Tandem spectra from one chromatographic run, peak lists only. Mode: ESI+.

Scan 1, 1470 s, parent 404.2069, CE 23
* 55.912 -> 891;
* 60.135 -> 896;
* 72.662 -> 918;
* 76.461 -> 937;
* 78.419 -> 907;
* 115.735 -> 883;
* 116.401 -> 910;
* 133.706 -> 999;
* 299.444 -> 974;
* 393.285 -> 904

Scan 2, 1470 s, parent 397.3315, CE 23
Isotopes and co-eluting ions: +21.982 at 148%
* 53.988 -> 228;
* 95.871 -> 257;
* 120.021 -> 252;
* 130.825 -> 263;
* 285.314 -> 274;
* 367.081 -> 246;
* 379.458 -> 233;
* 383.715 -> 251;
* 397.332 -> 999

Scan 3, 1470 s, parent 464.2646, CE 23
* 70.894 -> 999;
* 101.125 -> 731;
* 353.316 -> 777;
* 396.953 -> 939;
* 437.787 -> 870;
* 444.137 -> 986

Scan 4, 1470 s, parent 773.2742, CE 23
* 88.978 -> 999;
* 260.184 -> 919;
* 300.272 -> 798;
* 591.075 -> 941

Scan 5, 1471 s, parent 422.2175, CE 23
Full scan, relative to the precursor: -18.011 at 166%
* 96.053 -> 880;
* 144.882 -> 979;
* 177.975 -> 999;
* 338.829 -> 905

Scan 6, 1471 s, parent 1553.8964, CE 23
* 192.086 -> 508;
* 202.089 -> 999;
* 206.692 -> 515;
* 470.049 -> 575;
* 547.249 -> 594;
* 703.557 -> 579;
* 893.220 -> 705;
* 1081.632 -> 647;
* 1334.305 -> 609;
* 1339.114 -> 655

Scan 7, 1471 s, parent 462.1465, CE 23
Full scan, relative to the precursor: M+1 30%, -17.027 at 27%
* 59.900 -> 879;
* 84.004 -> 989;
* 115.062 -> 946;
* 159.148 -> 999;
* 260.122 -> 943;
* 299.250 -> 901;
* 311.316 -> 920

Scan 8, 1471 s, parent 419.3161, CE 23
* 138.170 -> 911;
* 179.200 -> 999;
* 352.052 -> 837;
* 390.719 -> 861

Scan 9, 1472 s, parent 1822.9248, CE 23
* 263.957 -> 896;
* 386.294 -> 746;
* 408.979 -> 785;
* 555.937 -> 871;
* 585.578 -> 999;
* 649.268 -> 774;
* 792.140 -> 973

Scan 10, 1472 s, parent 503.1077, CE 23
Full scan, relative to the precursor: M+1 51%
* 141.834 -> 240;
* 148.061 -> 257;
* 149.945 -> 234;
* 167.055 -> 292;
* 189.238 -> 295;
* 281.052 -> 370;
* 299.062 -> 999;
* 301.035 -> 248;
* 359.028 -> 303;
* 415.036 -> 663

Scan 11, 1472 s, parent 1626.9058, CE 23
* 221.988 -> 810;
* 341.410 -> 963;
* 394.218 -> 840;
* 395.447 -> 822;
* 399.756 -> 999;
* 406.477 -> 902;
* 569.030 -> 883;
* 639.122 -> 879;
* 725.211 -> 945;
* 1157.718 -> 948

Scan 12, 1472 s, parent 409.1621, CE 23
* 50.096 -> 238;
* 58.144 -> 230;
* 70.696 -> 212;
* 78.567 -> 200;
* 108.888 -> 262;
* 133.253 -> 210;
* 139.235 -> 271;
* 291.544 -> 268;
* 318.793 -> 308;
* 409.162 -> 999

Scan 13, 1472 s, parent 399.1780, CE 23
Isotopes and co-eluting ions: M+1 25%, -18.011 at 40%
* 79.071 -> 22;
* 110.037 -> 23;
* 234.987 -> 23;
* 334.990 -> 24;
* 348.324 -> 30;
* 399.178 -> 999

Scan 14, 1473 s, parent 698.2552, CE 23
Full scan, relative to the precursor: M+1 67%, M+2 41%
* 108.931 -> 354;
* 167.876 -> 370;
* 221.084 -> 632;
* 239.095 -> 824;
* 254.258 -> 365;
* 268.257 -> 400;
* 295.103 -> 999;
* 369.122 -> 437;
* 460.524 -> 401;
* 466.296 -> 379

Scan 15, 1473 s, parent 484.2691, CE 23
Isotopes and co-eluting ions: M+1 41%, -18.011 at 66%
* 53.935 -> 494;
* 68.074 -> 482;
* 88.978 -> 535;
* 315.787 -> 520;
* 390.911 -> 472;
* 400.850 -> 577;
* 407.158 -> 526;
* 456.796 -> 612;
* 484.274 -> 999

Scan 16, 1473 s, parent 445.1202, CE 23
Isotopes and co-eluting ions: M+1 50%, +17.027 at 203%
* 58.970 -> 390;
* 180.851 -> 374;
* 306.915 -> 388;
* 359.029 -> 999

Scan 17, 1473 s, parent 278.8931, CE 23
* 61.019 -> 999;
* 81.922 -> 893;
* 104.064 -> 971;
* 134.838 -> 834;
* 139.103 -> 929;
* 171.198 -> 866

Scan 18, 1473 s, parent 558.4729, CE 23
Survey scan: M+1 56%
* 79.082 -> 733;
* 309.998 -> 999;
* 350.924 -> 811;
* 387.135 -> 833

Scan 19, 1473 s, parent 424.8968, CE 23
* 102.897 -> 999;
* 148.034 -> 915;
* 199.008 -> 976;
* 305.141 -> 950;
* 374.263 -> 929

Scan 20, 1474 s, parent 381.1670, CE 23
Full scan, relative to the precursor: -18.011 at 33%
* 74.627 -> 74;
* 127.400 -> 65;
* 191.868 -> 72;
* 381.168 -> 999

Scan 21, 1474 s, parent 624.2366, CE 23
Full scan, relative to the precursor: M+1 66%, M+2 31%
* 91.106 -> 719;
* 119.981 -> 832;
* 197.923 -> 840;
* 201.069 -> 842;
* 423.497 -> 999;
* 510.339 -> 839

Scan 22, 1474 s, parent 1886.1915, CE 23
* 195.698 -> 879;
* 215.895 -> 802;
* 264.717 -> 968;
* 289.802 -> 923;
* 308.708 -> 832;
* 311.033 -> 932;
* 407.445 -> 838;
* 1854.756 -> 999

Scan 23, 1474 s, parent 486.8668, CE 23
* 78.927 -> 153;
* 86.922 -> 185;
* 119.054 -> 155;
* 139.904 -> 175;
* 203.085 -> 999;
* 266.112 -> 162;
* 315.709 -> 155;
* 319.703 -> 153

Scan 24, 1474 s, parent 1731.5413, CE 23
* 253.932 -> 946;
* 310.056 -> 999;
* 332.928 -> 784;
* 765.681 -> 873;
* 1329.892 -> 919

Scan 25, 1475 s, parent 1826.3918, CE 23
* 165.628 -> 991;
* 171.832 -> 874;
* 187.253 -> 999;
* 218.686 -> 930;
* 222.114 -> 934;
* 385.102 -> 979;
* 442.472 -> 886;
* 494.336 -> 881;
* 623.147 -> 927;
* 1340.041 -> 917

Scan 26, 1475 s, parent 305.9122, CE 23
* 56.384 -> 791;
* 69.166 -> 864;
* 82.907 -> 999;
* 84.864 -> 841;
* 85.740 -> 725;
* 87.180 -> 780;
* 94.221 -> 867;
* 110.582 -> 904;
* 111.518 -> 894;
* 161.097 -> 949

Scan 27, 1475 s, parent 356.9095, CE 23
* 68.912 -> 379;
* 73.047 -> 724;
* 91.057 -> 396;
* 287.009 -> 999;
* 324.717 -> 405

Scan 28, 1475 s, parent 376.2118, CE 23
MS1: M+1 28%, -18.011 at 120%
* 53.299 -> 803;
* 68.425 -> 879;
* 70.656 -> 932;
* 83.647 -> 808;
* 86.941 -> 761;
* 107.556 -> 832;
* 301.843 -> 999

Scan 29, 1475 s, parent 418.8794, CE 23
* 71.921 -> 823;
* 132.115 -> 736;
* 142.941 -> 984;
* 148.812 -> 999;
* 247.227 -> 914;
* 331.083 -> 798

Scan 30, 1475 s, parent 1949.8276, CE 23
* 164.088 -> 603;
* 180.785 -> 608;
* 200.796 -> 663;
* 202.089 -> 999;
* 205.647 -> 673;
* 209.596 -> 666;
* 346.676 -> 741;
* 797.296 -> 742;
* 804.564 -> 736;
* 1634.154 -> 728

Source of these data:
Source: Homo sapiens
Acquired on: Thermo Orbitrap Exploris 240
Time: 72 hours post infection
Material: cultured fibroblast cells
Treatment: mock infection
Strain: HFF-hTERT fibroblasts
Run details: infection status: Uninfected; chromatography: Reversed phase; Phenomenex Kinetex C18 (100 x 2.1mm,2.6um)
Data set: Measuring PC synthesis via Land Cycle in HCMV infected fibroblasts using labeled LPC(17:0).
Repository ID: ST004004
